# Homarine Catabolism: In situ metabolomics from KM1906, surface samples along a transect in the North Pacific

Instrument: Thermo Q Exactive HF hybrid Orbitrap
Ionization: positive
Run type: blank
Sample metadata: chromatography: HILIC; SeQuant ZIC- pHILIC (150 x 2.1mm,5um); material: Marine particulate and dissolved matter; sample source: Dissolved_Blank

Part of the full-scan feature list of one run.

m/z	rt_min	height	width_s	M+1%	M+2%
336.326	19.33	2.0e4	29	-	-
213.077	19.33	1.8e4	8	-	-
404.859	19.33	1.8e4	140	-	-
251.985	19.35	1.7e4	90	-	-
280.162	19.35	1.7e4	11	-	-
108.045	19.35	1.5e4	48	-	-
183.138	19.36	1.7e4	9	-	-
249.185	19.36	1.6e4	9	-	-
456.883	19.38	2.2e4	33	-	-
240.142	19.38	1.8e4	28	-	-
178.123	19.38	1.6e4	36	-	-
144.081	19.38	1.5e4	20	-	-
234.116	19.38	1.5e4	19	-	-
60.058	19.39	2.3e4	82	-	-
126.091	19.39	1.8e4	21	-	-
198.944	19.39	1.6e4	33	-	-
212.165	19.41	2.0e4	37	-	-
86.097	19.41	1.7e4	33	-	-
120.072	19.41	1.5e4	18	-	-
344.892	19.42	2.5e4	73	-	-
104.107	19.42	1.7e4	38	-	-
195.122	19.42	1.7e4	53	-	-
156.991	19.44	2.3e4	38	-	-
179.064	19.44	1.9e4	21	-	-
101.079	19.44	1.8e4	76	-	-
274.122	19.44	1.8e4	7	-	-
322.867	19.44	1.7e4	46	-	-
172.116	19.44	1.5e4	20	-	-
77.039	19.46	5.6e4	63	-	-
317.942	19.46	2.3e4	14	-	-
105.070	19.46	1.9e4	31	-	-
150.091	19.46	1.5e4	20	-	-
89.060	19.47	2.0e4	23	-	-
227.284	19.49	2.0e4	93	-	-
390.964	19.50	2.3e4	161	-	-
127.087	19.50	1.7e4	28	-	-
100.025	19.50	1.6e4	15	-	-
362.929	19.50	1.5e4	8	-	-
182.027	19.52	1.5e4	22	-	-
416.373	19.53	1.9e4	20	-	-
552.871	19.55	2.3e4	137	-	-
473.897	19.55	2.2e4	30	-	-
128.082	19.55	1.6e4	35	-	-
232.114	19.56	2.1e4	79	-	-
318.900	19.56	1.8e4	36	-	-
75.094	19.56	1.7e4	74	-	-
195.088	19.56	1.7e4	39	-	-
197.154	19.56	1.5e4	11	-	-
336.326	19.61	2.1e4	20	-	-
101.035	19.61	1.9e4	73	-	-
217.180	19.61	1.4e4	40	-	-
124.042	19.63	2.4e4	17	-	-
136.076	19.63	2.3e4	69	-	-
300.928	19.63	1.9e4	44	-	-
211.062	19.63	1.7e4	21	-	-
93.045	19.63	1.6e4	16	-	-
477.869	19.63	1.6e4	47	-	-
382.877	19.64	5.0e4	177	-	-
506.852	19.66	1.7e4	21	-	-
249.185	19.66	1.6e4	45	-	-
340.268	19.67	2.0e4	15	-	-
170.154	19.67	2.0e4	101	-	-
335.978	19.69	2.0e4	10	-	-
316.188	19.70	2.3e4	36	-	-
81.070	19.72	2.1e4	95	-	-
381.880	19.72	2.0e4	51	-	-
234.115	19.72	1.9e4	20	-	-
440.906	19.72	1.7e4	50	-	-
129.077	19.74	2.8e4	110	-	-
600.850	19.74	2.0e4	16	-	-
300.977	19.74	1.6e4	21	-	-
500.890	19.74	1.4e4	7	-	-
124.041	19.75	2.3e4	11	-	-
157.086	19.75	1.7e4	14	-	-
71.050	19.77	1.9e4	278	-	-
173.081	19.77	1.6e4	19	-	-
280.163	19.78	1.6e4	16	-	-
139.050	19.78	1.6e4	10	-	-
179.010	19.78	1.5e4	14	-	-
197.154	19.78	1.5e4	15	-	-
362.929	19.80	1.9e4	58	-	-
233.122	19.80	1.8e4	76	-	-
420.332	19.80	1.7e4	35	-	-
311.945	19.81	1.7e4	25	-	-
170.118	19.81	1.6e4	17	-	-
265.177	19.83	1.9e4	65	-	-
255.116	19.83	1.5e4	8	-	-
150.091	19.84	1.5e4	9	-	-
174.113	19.86	2.0e4	70	-	-
158.118	19.86	1.5e4	17	-	-
475.893	19.87	1.9e4	18	-	-
380.899	19.87	1.7e4	19	-	-
276.921	19.89	1.5e4	12	-	-
124.051	19.91	2.6e4	49	-	-
188.948	19.91	2.1e4	31	-	-
211.169	19.91	1.8e4	7	-	-
304.937	19.91	1.8e4	33	-	-
340.267	19.91	1.6e4	24	-	-
130.958	19.91	1.6e4	29	-	-
212.212	19.92	1.7e4	49	-	-
77.039	19.94	4.4e4	5	-	-
479.863	19.95	2.7e4	17	-	-
229.199	19.95	1.7e4	12	-	-
151.097	19.97	2.0e4	56	-	-
180.940	19.97	1.8e4	21	-	-
212.165	19.97	1.7e4	53	-	-
157.086	19.97	1.6e4	31	-	-
198.944	19.97	1.5e4	81	-	-
234.133	19.98	2.4e4	45	-	-
337.899	19.98	1.7e4	49	-	-
398.913	19.98	1.7e4	29	-	-
167.154	19.98	1.7e4	10	-	-
333.056	20.00	1.9e4	11	-	-
227.286	20.00	1.9e4	11	-	-
241.003	20.00	1.5e4	19	-	-
308.886	20.01	1.9e4	68	-	-
144.081	20.01	1.8e4	49	-	-
67.042	20.01	1.6e4	14	-	-
340.866	20.01	1.4e4	8	-	-
179.064	20.03	1.5e4	19	-	-
373.947	20.05	1.7e4	49	-	-
421.873	20.05	1.5e4	40	-	-
227.290	20.08	2.0e4	5	-	-
99.081	20.08	1.9e4	7	-	-
316.188	20.08	1.8e4	25	-	-
136.112	20.08	1.7e4	34	-	-
216.159	20.08	1.7e4	120	-	-
100.051	20.08	1.5e4	16	-	-
101.079	20.09	1.7e4	20	-	-
304.937	20.09	1.6e4	32	-	-
108.045	20.09	1.6e4	43	-	-
178.123	20.09	1.6e4	10	-	-
280.910	20.09	1.6e4	23	-	-
353.906	20.09	1.5e4	6	-	-
97.051	20.09	1.5e4	36	-	-
255.116	20.09	1.4e4	9	-	-
77.039	20.11	5.0e4	10	-	-
159.149	20.11	1.9e4	24	-	-
209.154	20.11	1.8e4	40	-	-
274.936	20.11	1.8e4	16	-	-
197.154	20.11	1.7e4	65	-	-
211.170	20.11	1.5e4	32	-	-
124.041	20.12	2.0e4	28	-	-
226.936	20.14	1.8e4	56	-	-
226.904	20.14	1.4e4	9	-	-
165.091	20.14	1.4e4	13	-	-
186.952	20.15	3.8e4	68	-	-
121.101	20.15	1.8e4	57	-	-
475.893	20.15	1.8e4	33	-	-
334.090	20.15	1.6e4	30	-	-
261.121	20.17	2.4e4	23	-	-
381.880	20.17	1.6e4	11	-	-
473.897	20.18	1.7e4	37	-	-
239.932	20.18	1.5e4	16	-	-
166.050	20.18	1.5e4	9	-	-
453.880	20.20	1.7e4	12	-	-
356.280	20.20	1.5e4	28	-	-
204.913	20.20	1.5e4	14	-	-
195.122	20.22	1.9e4	41	-	-
172.116	20.22	1.7e4	21	-	-
85.077	20.23	6.0e4	4	-	-
77.039	20.23	5.2e4	43	-	-
103.087	20.23	3.6e4	17	-	-
318.900	20.25	1.7e4	17	-	-
234.116	20.25	1.6e4	49	-	-
179.010	20.25	1.6e4	16	-	-
178.123	20.26	1.5e4	6	-	-
159.149	20.28	1.8e4	85	-	-
274.274	20.28	1.5e4	67	-	-
200.968	20.31	2.2e4	38	-	-
119.086	20.31	1.5e4	30	-	-
338.870	20.32	2.0e4	181	-	-
124.041	20.34	2.0e4	20	-	-
323.910	20.34	1.9e4	108	-	-
560.815	20.34	1.7e4	10	-	-
294.972	20.36	2.0e4	160	-	-
233.122	20.36	1.6e4	15	-	-
195.088	20.36	1.5e4	23	-	-
318.900	20.37	1.7e4	11	-	-
322.867	20.39	1.8e4	63	-	-
183.138	20.39	1.6e4	16	-	-
129.128	20.39	1.5e4	14	-	-
210.930	20.40	1.9e4	35	-	-
104.107	20.40	1.8e4	19	-	-
125.082	20.40	1.7e4	48	-	-
125.108	20.40	1.6e4	17	-	-
125.090	20.40	1.5e4	18	-	-
398.913	20.42	2.0e4	35	-	-
226.904	20.42	1.6e4	30	-	-
84.045	20.42	1.6e4	20	-	-
352.909	20.42	1.5e4	7	-	-
109.076	20.43	2.4e4	69	-	-
213.160	20.43	2.3e4	45	-	-
130.958	20.43	2.1e4	10	-	-
207.018	20.43	1.9e4	16	-	-
273.960	20.43	1.7e4	11	-	-
133.101	20.43	1.6e4	22	-	-
552.870	20.43	1.5e4	14	-	-
117.091	20.43	1.5e4	53	-	-
141.139	20.45	2.3e4	141	-	-
